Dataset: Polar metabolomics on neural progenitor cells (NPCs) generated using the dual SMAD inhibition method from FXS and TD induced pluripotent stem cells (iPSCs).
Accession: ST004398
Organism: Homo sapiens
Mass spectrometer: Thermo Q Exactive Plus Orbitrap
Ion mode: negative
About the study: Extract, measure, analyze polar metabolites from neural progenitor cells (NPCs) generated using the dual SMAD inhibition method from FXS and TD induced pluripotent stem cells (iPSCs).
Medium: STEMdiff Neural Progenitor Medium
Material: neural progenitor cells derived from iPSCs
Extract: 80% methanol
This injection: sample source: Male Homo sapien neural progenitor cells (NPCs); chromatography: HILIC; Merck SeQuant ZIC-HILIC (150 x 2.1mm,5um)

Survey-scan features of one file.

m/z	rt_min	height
209.067	11.15	1.7e5
109.003	11.15	1.7e5
139.014	11.15	1.6e5
124.014	11.15	1.6e5
112.003	11.15	1.6e5
79.029	11.15	1.6e5
167.045	11.15	1.6e5
99.055	11.15	1.6e5
187.081	11.15	1.6e5
188.046	11.15	1.6e5
168.077	11.15	1.5e5
151.070	11.15	1.5e5
121.059	11.15	1.5e5
283.095	11.15	1.5e5
197.057	11.15	1.4e5
92.013	11.15	1.4e5
121.003	11.15	1.4e5
176.065	11.15	1.4e5
199.097	11.15	1.4e5
186.041	11.15	1.4e5
238.084	11.15	1.3e5
216.052	11.15	1.3e5
215.057	11.15	1.3e5
154.025	11.15	1.3e5
262.057	11.15	2.6e5
398.956	11.17	3.4e5
176.082	11.17	3.2e5
201.089	11.17	2.1e5
192.077	11.17	1.9e5
480.931	11.17	1.7e5
205.035	11.20	3.6e5
604.071	11.20	5.9e5
236.903	11.22	1.8e5
254.913	11.23	4.9e5
174.937	11.24	1.6e5
178.073	11.24	1.4e5
251.470	11.27	2.4e5
314.880	11.27	1.4e5
481.978	11.29	1.1e6
71.012	11.29	1.3e5
369.000	11.32	2.9e5
402.057	11.36	3.1e5
88.003	11.36	1.3e5
336.888	11.36	1.3e5
80.964	11.39	4.9e5
286.068	11.39	3.4e5
402.045	11.39	1.6e5
198.917	11.39	1.6e5
191.027	11.41	1.5e5
154.998	11.44	1.4e5
173.008	11.46	1.1e6
191.011	11.46	1.6e5
191.010	11.48	1.7e5
238.910	11.51	1.5e5
112.003	11.51	1.4e5
126.055	11.51	1.3e5
115.014	11.53	2.7e5
182.056	11.53	1.7e5
79.029	11.53	1.7e5
131.081	11.56	5.8e5
109.003	11.56	2.0e5
220.084	11.56	2.0e5
182.046	11.56	1.8e5
144.019	11.56	1.6e5
160.070	11.56	1.5e5
85.003	11.56	1.5e5
106.043	11.56	1.4e5
158.126	11.56	1.3e5
215.057	11.56	1.3e5
90.026	11.58	1.4e5
107.037	11.65	2.4e5
170.046	11.65	1.7e5
119.035	11.65	1.6e5
153.066	11.65	1.5e5
215.068	11.65	1.4e5
304.061	11.68	7.9e5
234.914	11.68	3.3e5
464.099	11.68	2.7e5
143.035	11.68	2.0e5
212.057	11.68	1.6e5
197.083	11.68	1.3e5
176.065	11.68	1.3e5
156.041	11.68	1.3e5
118.950	11.70	2.8e5
220.899	11.70	1.5e5
196.928	11.70	1.5e5
178.072	11.70	1.5e5
117.020	11.72	4.5e5
187.073	11.72	1.6e5
182.963	11.72	1.5e5
252.924	11.85	4.1e5
204.033	11.85	2.2e5
122.032	11.85	1.4e5
248.024	11.87	2.8e5
237.007	11.89	2.6e5
579.028	11.92	1.3e6
521.984	11.92	9.1e5
386.034	11.94	4.6e5
543.951	11.94	3.2e5
240.871	11.95	1.6e5
164.071	11.97	1.3e5
237.871	11.97	1.3e5
220.084	11.99	1.8e5
109.003	11.99	1.3e5
233.030	11.99	1.4e5
312.892	12.04	1.8e5
158.054	12.09	1.3e5
260.893	12.11	1.4e5
265.148	12.21	2.3e5
170.996	12.21	2.2e5
158.943	12.23	3.4e5
325.185	12.23	2.5e5
162.959	12.28	2.5e5
311.169	12.28	1.9e5
176.941	12.30	3.0e5
136.948	12.35	3.7e5
118.003	12.35	1.7e5
79.029	12.35	1.7e5
117.020	12.38	3.3e5
143.035	12.38	2.0e5
140.964	12.38	1.9e5
180.957	12.38	1.8e5
122.966	12.38	1.7e5
208.934	12.38	1.6e5
182.056	12.38	1.5e5
178.072	12.38	1.3e5
192.066	12.38	1.3e5
108.032	12.38	1.3e5
224.916	12.40	1.7e5
172.957	12.42	1.0e6
154.946	12.42	2.7e5
232.925	12.42	1.4e5
94.003	12.45	6.2e5
198.954	12.45	1.7e5
139.014	12.45	1.6e5
220.084	12.45	1.5e5
194.905	12.47	2.5e5
203.088	12.50	1.3e5
462.004	12.52	3.3e5
138.066	12.54	7.9e5
440.022	12.54	5.5e5
461.990	12.54	1.9e5
158.054	12.54	1.7e5
440.009	12.57	2.4e5
146.045	12.59	3.1e5
80.016	12.59	1.7e5
424.036	12.59	8.9e5
641.133	12.59	4.9e5
364.026	12.59	4.3e5
685.097	12.59	4.0e5
362.019	12.59	1.3e5
137.035	12.61	1.3e6
216.089	12.61	1.3e6
146.035	12.61	1.3e6
164.046	12.61	1.2e6
144.056	12.61	1.2e6
116.024	12.61	1.2e6
198.078	12.61	1.2e6
111.019	12.61	1.2e6
152.045	12.61	1.2e6
146.071	12.61	1.1e6
173.082	12.61	1.1e6
150.030	12.61	1.1e6
138.066	12.61	1.1e6
166.061	12.61	1.1e6
214.073	12.61	1.0e6
190.073	12.61	1.0e6
184.062	12.61	9.9e5
117.019	12.61	9.8e5
201.078	12.61	9.8e5
123.019	12.61	9.6e5
120.019	12.61	8.9e5
191.057	12.61	8.8e5
138.030	12.61	8.7e5
139.050	12.61	8.6e5
158.046	12.61	8.4e5
135.055	12.61	8.3e5
134.071	12.61	8.2e5
228.089	12.61	7.9e5
178.061	12.61	7.7e5
193.072	12.61	7.7e5
140.045	12.61	7.4e5
108.055	12.61	7.3e5
205.072	12.61	7.2e5
179.057	12.61	7.2e5
147.030	12.61	7.2e5
135.030	12.61	7.2e5
188.057	12.61	7.2e5
176.046	12.61	7.2e5
89.013	12.61	7.0e5
174.066	12.61	7.0e5
225.089	12.61	6.9e5
502.014	12.61	6.9e5
200.093	12.61	6.7e5
210.078	12.61	6.7e5
96.055	12.61	6.5e5
161.082	12.61	6.4e5
165.077	12.61	6.4e5
196.062	12.61	6.2e5
199.062	12.61	6.2e5
183.067	12.61	6.2e5
137.046	12.61	6.2e5
110.043	12.61	6.0e5
158.035	12.61	6.0e5
203.057	12.61	5.9e5
135.019	12.61	5.9e5
162.078	12.61	5.9e5
213.089	12.61	5.9e5
185.082	12.61	5.8e5
174.078	12.61	5.7e5
177.041	12.61	5.7e5
169.051	12.61	5.6e5
191.093	12.61	5.6e5
159.030	12.61	5.6e5
204.088	12.61	5.6e5
243.100	12.61	5.6e5
164.082	12.61	5.4e5
200.057	12.61	5.3e5
135.066	12.61	5.2e5
151.061	12.61	5.1e5
241.084	12.61	5.1e5
211.073	12.61	5.0e5
162.030	12.61	4.9e5
176.057	12.61	4.9e5
203.093	12.61	4.9e5
172.051	12.61	4.9e5
232.084	12.61	4.7e5
158.071	12.61	4.7e5
230.104	12.61	4.7e5
142.040	12.61	4.6e5
180.077	12.61	4.5e5
98.035	12.61	4.4e5
185.046	12.61	4.4e5
176.082	12.61	4.4e5
255.100	12.61	4.4e5
104.024	12.61	4.4e5
237.089	12.61	4.2e5
153.030	12.61	4.2e5
199.073	12.61	4.2e5
118.003	12.61	4.1e5
213.078	12.61	4.1e5
190.061	12.61	4.1e5
155.035	12.61	4.0e5
229.084	12.61	3.9e5
189.041	12.61	3.9e5
143.035	12.61	3.9e5
217.073	12.61	3.9e5
218.068	12.61	3.9e5
226.073	12.61	3.8e5
188.093	12.61	3.8e5
207.088	12.61	3.8e5
144.019	12.61	3.8e5
123.030	12.61	3.7e5
212.057	12.61	3.7e5
182.046	12.61	3.7e5
244.084	12.61	3.6e5
94.040	12.61	3.5e5
215.093	12.61	3.5e5
215.068	12.61	3.4e5
219.088	12.61	3.3e5
239.105	12.61	3.3e5
182.056	12.61	3.3e5
174.041	12.61	3.3e5
242.104	12.61	3.2e5
84.019	12.61	3.1e5
206.068	12.61	3.1e5
227.068	12.61	3.1e5
217.084	12.61	3.1e5
119.035	12.61	3.1e5
141.029	12.61	3.1e5
128.526	12.61	3.0e5
164.057	12.61	3.0e5
178.072	12.61	3.0e5
180.041	12.61	2.9e5
223.073	12.61	2.8e5
186.066	12.61	2.8e5
220.083	12.61	2.8e5
221.068	12.61	2.8e5
192.077	12.61	2.8e5
246.100	12.61	2.8e5
253.084	12.61	2.7e5
251.105	12.61	2.7e5
170.046	12.61	2.7e5
187.073	12.61	2.7e5
257.116	12.61	2.7e5
227.105	12.61	2.6e5
229.073	12.61	2.6e5
224.094	12.61	2.6e5
139.061	12.61	2.6e5
168.077	12.61	2.5e5
181.072	12.61	2.5e5
204.052	12.61	2.5e5
194.056	12.61	2.4e5
201.089	12.61	2.4e5
156.040	12.61	2.4e5
380.029	12.61	2.4e5
267.100	12.61	2.3e5
282.111	12.61	2.3e5
269.116	12.61	2.3e5
197.083	12.61	2.3e5
258.100	12.61	2.2e5
259.095	12.61	2.2e5
106.044	12.61	2.2e5
231.088	12.61	2.2e5
188.046	12.61	2.1e5
273.111	12.61	2.1e5
173.008	12.61	2.1e5
79.029	12.61	2.1e5
174.030	12.61	2.0e5
234.099	12.61	2.0e5
271.095	12.61	2.0e5
238.084	12.61	2.0e5
221.104	12.61	2.0e5
231.100	12.61	2.0e5
254.105	12.61	1.9e5
264.100	12.61	1.9e5
226.084	12.61	1.9e5
266.116	12.61	1.9e5
249.089	12.61	1.8e5
153.066	12.61	1.8e5
209.067	12.61	1.8e5
94.037	12.61	1.8e5
248.079	12.61	1.7e5
195.052	12.61	1.7e5
256.095	12.61	1.7e5
119.043	12.61	1.7e5
268.095	12.61	1.7e5
294.111	12.61	1.6e5
123.066	12.61	1.6e5
257.079	12.61	1.6e5
281.115	12.61	1.6e5
260.079	12.61	1.6e5
239.069	12.61	1.6e5
238.073	12.61	1.6e5
245.079	12.61	1.6e5
242.068	12.61	1.6e5
244.120	12.61	1.6e5
285.111	12.61	1.6e5
256.084	12.61	1.5e5
192.088	12.61	1.5e5
235.073	12.61	1.5e5
222.078	12.61	1.5e5
278.116	12.61	1.5e5
214.109	12.61	1.5e5
138.019	12.61	1.5e5
296.126	12.61	1.5e5
103.029	12.61	1.5e5
235.083	12.61	1.5e5
270.100	12.61	1.4e5
204.077	12.61	1.4e5
84.044	12.61	1.3e5
287.126	12.61	1.3e5
280.095	12.61	1.3e5
284.041	12.62	6.3e5
441.985	12.62	2.1e5
418.041	12.62	2.0e5
323.070	12.62	1.9e5
579.991	12.62	1.6e5
679.085	12.62	1.6e5
160.062	12.64	6.5e5
320.082	12.64	5.6e5
151.050	12.64	5.4e5
149.035	12.64	3.8e5
320.078	12.64	3.8e5
343.048	12.64	3.8e5
218.104	12.64	3.3e5
419.988	12.64	3.1e5
342.032	12.64	3.0e5
328.048	12.64	2.6e5
167.057	12.64	2.2e5
129.029	12.64	2.1e5
167.045	12.64	1.9e5
112.003	12.64	1.5e5
423.040	12.64	2.4e5
320.088	12.64	1.9e5
501.017	12.64	1.9e5
503.016	12.64	1.6e5
94.003	12.66	1.1e6
117.020	12.66	4.6e5
97.003	12.66	4.5e5
115.014	12.66	3.9e5
168.040	12.66	3.2e5
230.068	12.66	2.8e5
72.992	12.66	2.4e5
127.014	12.66	2.3e5
207.052	12.66	2.2e5
358.018	12.66	2.1e5
364.014	12.66	1.7e5
106.036	12.66	1.7e5
176.065	12.66	1.6e5
85.039	12.66	1.4e5
108.027	12.66	1.3e5
113.023	12.71	1.6e5
185.090	12.71	1.3e5
265.057	12.76	1.8e5
313.186	12.76	1.4e5
203.088	12.78	1.5e5
78.958	12.80	1.2e6
216.928	12.80	2.8e5
272.884	12.80	1.7e5
